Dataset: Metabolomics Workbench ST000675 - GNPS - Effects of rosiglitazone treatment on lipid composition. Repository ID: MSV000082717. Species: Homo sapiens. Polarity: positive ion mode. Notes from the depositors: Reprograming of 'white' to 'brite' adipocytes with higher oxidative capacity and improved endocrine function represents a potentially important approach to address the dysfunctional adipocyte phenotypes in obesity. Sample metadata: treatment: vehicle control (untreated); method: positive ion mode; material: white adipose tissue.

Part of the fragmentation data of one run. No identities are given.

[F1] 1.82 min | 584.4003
1. [104.1073 14]
2. [304.2340 6]
3. [309.2767 18]
4. [456.1570 15]
5. [575.8906 37]
6. [584.4022 100]

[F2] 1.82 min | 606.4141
1. [59.0595 4]
2. [89.0586 3]
3. [309.2789 10]
4. [325.2106 100]
5. [326.2188 69]
6. [433.1559 5]
7. [589.3977 21]
8. [597.9106 9]

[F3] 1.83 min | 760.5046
1. [281.0573 3]
2. [309.2747 14]
3. [309.2905 9]
4. [465.2223 12]
5. [656.4042 28]
6. [700.3103 14]
7. [743.4695 10]
8. [760.5054 100]

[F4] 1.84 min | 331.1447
1. [98.9848 10]
2. [150.0258 5]
3. [205.1008 14]
4. [219.1201 5]
5. [220.1258 83]
6. [235.1479 100]
7. [237.1664 7]
8. [313.1399 12]
9. [314.1384 5]
10. [331.1432 28]

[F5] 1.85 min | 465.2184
1. [192.0914 8]
2. [220.1277 40]
3. [235.1488 100]
4. [237.1592 11]
5. [237.1788 11]
6. [299.1227 9]
7. [313.1425 21]
8. [331.1165 13]
9. [331.1455 36]
10. [465.2169 12]

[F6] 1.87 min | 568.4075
1. [104.1081 3]
2. [184.0731 13]
3. [492.3487 7]
4. [510.3569 100]
5. [568.4119 12]

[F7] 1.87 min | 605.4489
1. [59.0635 11]
2. [88.1131 11]
3. [325.2133 100]
4. [501.1732 5]
5. [605.4547 21]

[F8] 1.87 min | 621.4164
1. [262.0837 29]
2. [341.1862 100]

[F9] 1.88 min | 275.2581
1. [88.1134 42]
2. [98.9760 10]
3. [113.9483 75]
4. [131.9669 46]
5. [154.9806 100]
6. [158.0407 50]
7. [196.9486 28]
8. [256.9662 97]
9. [258.0710 16]
10. [258.1741 32]

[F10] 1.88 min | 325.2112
1. [112.9912 2]
2. [325.2115 100]

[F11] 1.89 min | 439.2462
1. [105.0769 3]
2. [135.0868 2]
3. [175.1080 4]
4. [207.1047 9]
5. [263.1302 8]
6. [319.1951 100]
7. [379.2045 6]
8. [379.2567 6]
9. [439.2483 60]

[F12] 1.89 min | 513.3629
1. [184.0715 12]
2. [185.0665 10]
3. [185.0798 2]
4. [186.0763 8]
5. [457.1480 47]
6. [495.3622 27]
7. [513.3633 100]

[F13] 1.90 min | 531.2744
1. [119.0874 4]
2. [531.2780 100]

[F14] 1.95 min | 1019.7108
1. [184.0731 1]
2. [309.2809 2]
3. [310.2744 2]
4. [510.3574 16]
5. [532.3394 1]
6. [720.5034 2]
7. [1001.5121 1]
8. [1002.6709 31]
9. [1016.4254 1]
10. [1019.7017 100]

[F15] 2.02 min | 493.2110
1. [215.1442 6]
2. [223.0515 12]
3. [243.1757 3]
4. [271.2046 9]
5. [279.1157 11]
6. [321.0292 17]
7. [335.1772 21]
8. [377.0903 34]
9. [433.1526 100]
10. [493.2065 6]

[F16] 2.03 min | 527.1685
1. [223.0566 12]
2. [327.2047 8]
3. [397.0716 14]
4. [398.0537 10]
5. [453.1330 7]
6. [454.1308 69]
7. [471.0987 17]
8. [471.1158 32]
9. [510.1857 100]
10. [527.1656 79]

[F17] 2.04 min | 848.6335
1. [89.0602 1]
2. [133.0855 3]
3. [163.0693 2]
4. [360.2483 2]
5. [360.2818 2]
6. [433.1543 8]
7. [489.2193 3]
8. [506.2339 3]
9. [635.3839 12]
10. [848.6281 100]

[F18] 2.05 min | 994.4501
1. [377.0901 11]
2. [431.7665 4]
3. [433.1545 100]
4. [489.2157 35]
5. [506.2422 10]
6. [865.3018 19]
7. [921.3544 11]
8. [977.4286 32]
9. [994.4508 47]

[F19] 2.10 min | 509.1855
1. [175.0086 1]
2. [205.0316 8]
3. [223.0470 8]
4. [271.2061 2]
5. [279.1075 11]
6. [321.0259 9]
7. [379.1009 3]
8. [397.0598 9]
9. [453.1244 20]
10. [509.1830 100]

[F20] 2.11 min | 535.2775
1. [245.0046 5]
2. [321.0300 3]
3. [322.0360 19]
4. [369.0243 9]
5. [378.0862 9]
6. [433.1485 18]
7. [433.1705 12]
8. [434.1613 100]
9. [535.2800 90]

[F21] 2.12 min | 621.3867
1. [88.1101 21]
2. [553.2790 11]
3. [621.3951 100]

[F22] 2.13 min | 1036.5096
1. [119.0845 4]
2. [263.1349 9]
3. [307.1138 5]
4. [397.1993 11]
5. [531.2750 100]
6. [548.3036 59]
7. [1036.5073 9]
8. [1036.5229 43]

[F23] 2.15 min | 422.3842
1. [149.0210 26]
2. [195.1192 17]
3. [261.1456 12]
4. [327.0332 9]
5. [362.2268 23]
6. [377.3282 9]
7. [381.2000 15]
8. [405.2567 10]
9. [405.2733 22]
10. [422.3828 100]

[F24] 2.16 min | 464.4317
1. [171.1404 54]
2. [292.3003 100]
3. [310.3127 40]
4. [406.1912 29]
5. [423.3246 20]
6. [446.3038 50]
7. [447.1006 19]
8. [447.1193 27]
9. [447.2656 29]
10. [464.4279 15]

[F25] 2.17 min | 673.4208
1. [133.0852 33]
2. [143.1196 24]
3. [143.1522 100]
4. [295.1842 25]
5. [296.1950 38]
6. [459.2814 58]
7. [460.2830 31]
8. [552.4420 40]
9. [553.4380 60]
10. [673.4161 82]

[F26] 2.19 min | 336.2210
1. [276.1376 5]
2. [295.1963 100]
3. [336.2202 34]

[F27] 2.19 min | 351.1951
1. [89.0595 21]
2. [151.0961 85]
3. [152.0967 22]
4. [272.9688 14]
5. [310.1680 100]
6. [334.3007 16]

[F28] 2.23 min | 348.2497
1. [98.9865 39]
2. [100.9939 2]
3. [113.0595 23]
4. [174.9960 18]
5. [176.9908 24]
6. [252.9960 32]
7. [254.9908 29]
8. [331.0032 100]
9. [331.2216 8]

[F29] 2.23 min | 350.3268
1. [89.0612 28]
2. [107.0652 9]
3. [133.0834 8]
4. [151.0967 100]
5. [165.0860 3]
6. [208.1580 9]
7. [254.9964 4]
8. [333.3016 52]
9. [350.3299 81]

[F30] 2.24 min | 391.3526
1. [121.0322 3]
2. [149.0240 100]
3. [167.0327 10]
4. [279.1577 6]
5. [331.1420 6]
6. [391.3521 8]
